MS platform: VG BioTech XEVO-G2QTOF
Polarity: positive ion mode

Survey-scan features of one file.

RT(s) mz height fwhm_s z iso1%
342 186.957 2.6e2 7 - -
342 568.156 1.5e2 5 - -
342 567.220 1.4e2 4 - -
342 313.568 1.4e2 3 - -
343 333.085 4.1e2 3 - -
343 325.088 3.1e2 6 - -
343 326.086 2.1e2 5 - -
343 334.086 1.9e2 4 - -
343 595.185 1.9e2 4 1 57
343 169.089 1.9e2 5 - -
343 184.987 1.7e2 8 - -
343 143.039 1.6e2 7 - -
344 546.234 4.1e2 5 - -
344 572.252 3.3e2 5 - -
344 550.207 1.9e2 5 - -
344 157.124 1.6e2 8 - -
344 567.235 1.3e2 7 - -
344 182.985 1.2e2 7 - -
346 395.334 1.4e2 3 - -
346 834.275 1.1e2 7 - -
346 609.160 2.4e2 4 - -
346 110.019 1.8e2 5 - -
346 211.137 1.6e2 5 - -
346 548.189 1.6e2 5 - -
347 149.929 1.6e2 9 - -
347 505.215 1.5e2 2 - -
347 504.227 1.2e2 5 - -
347 199.985 1.2e2 5 - -
347 141.985 1.1e2 2 - -
347 128.950 2.5e2 12 - -
347 186.953 2.2e2 3 - -
347 184.991 1.6e2 2 - -
347 171.142 1.4e2 4 - -
348 111.520 1.9e2 4 - -
348 606.255 1.5e2 3 - -
348 614.228 2.2e2 4 - -
348 90.506 1.8e2 8 - -
348 579.194 1.2e2 2 - -
348 541.208 1.2e2 4 - -
349 157.121 1.5e2 4 - -
349 579.184 2.4e2 3 - -
349 449.238 2.2e2 5 - -
349 201.112 1.5e2 3 - -
350 532.255 1.6e2 4 - -
350 153.126 2.0e2 10 - -
351 188.957 1.2e2 4 - -
352 531.202 3.8e2 7 1 39
352 581.207 1.5e2 7 - -
352 750.114 1.2e2 8 - -
352 1217.312 3.8e2 6 - -
352 459.159 3.2e2 8 - -
352 563.185 3.0e2 6 - -
352 745.120 2.8e2 6 - -
352 513.207 2.5e2 9 - -
352 1021.402 2.4e2 6 - -
352 459.171 2.1e2 9 - -
352 750.133 1.8e2 7 - -
352 493.173 1.8e2 9 - -
352 497.217 1.8e2 9 - -
352 295.228 1.5e2 8 - -
352 704.111 1.2e2 5 - -
355 567.231 3.9e2 7 - -
355 465.191 2.0e2 8 - -
355 513.194 2.0e2 7 - -
355 513.214 1.8e2 8 - -
355 591.164 1.6e2 8 - -
355 1255.302 1.4e2 6 - -
356 749.141 3.2e2 9 1 31
356 528.232 2.3e2 9 - -
356 564.203 1.4e2 7 - -
356 137.133 1.1e2 4 - -
357 909.449 3.5e2 4 - -
357 749.123 3.4e2 9 - -
357 748.127 1.9e2 8 - -
357 169.086 1.6e2 10 - -
357 565.219 1.4e2 9 - -
357 891.453 1.4e2 4 - -
358 643.385 3.8e2 4 1 36
358 225.183 1.4e2 6 - -
358 721.128 1.2e2 6 - -
358 147.928 1.8e2 8 - -
358 537.216 1.6e2 4 - -
358 793.105 1.6e2 9 - -
358 171.136 1.5e2 4 - -
358 209.153 1.4e2 4 - -
358 130.009 1.4e2 7 - -
358 154.990 1.3e2 9 - -
359 203.176 1.6e2 4 - -
359 190.961 1.3e2 12 - -
359 188.960 2.0e2 5 - -
359 149.930 1.8e2 1 - -
359 171.142 1.7e2 5 - -
359 275.200 3.3e2 5 - -
359 158.005 2.9e2 3 - -
359 112.517 2.1e2 2 - -
360 128.951 2.4e2 10 - -
360 163.039 1.9e2 1 - -
360 449.116 1.7e2 3 - -
360 128.948 1.3e2 5 - -
360 564.183 1.5e2 6 - -
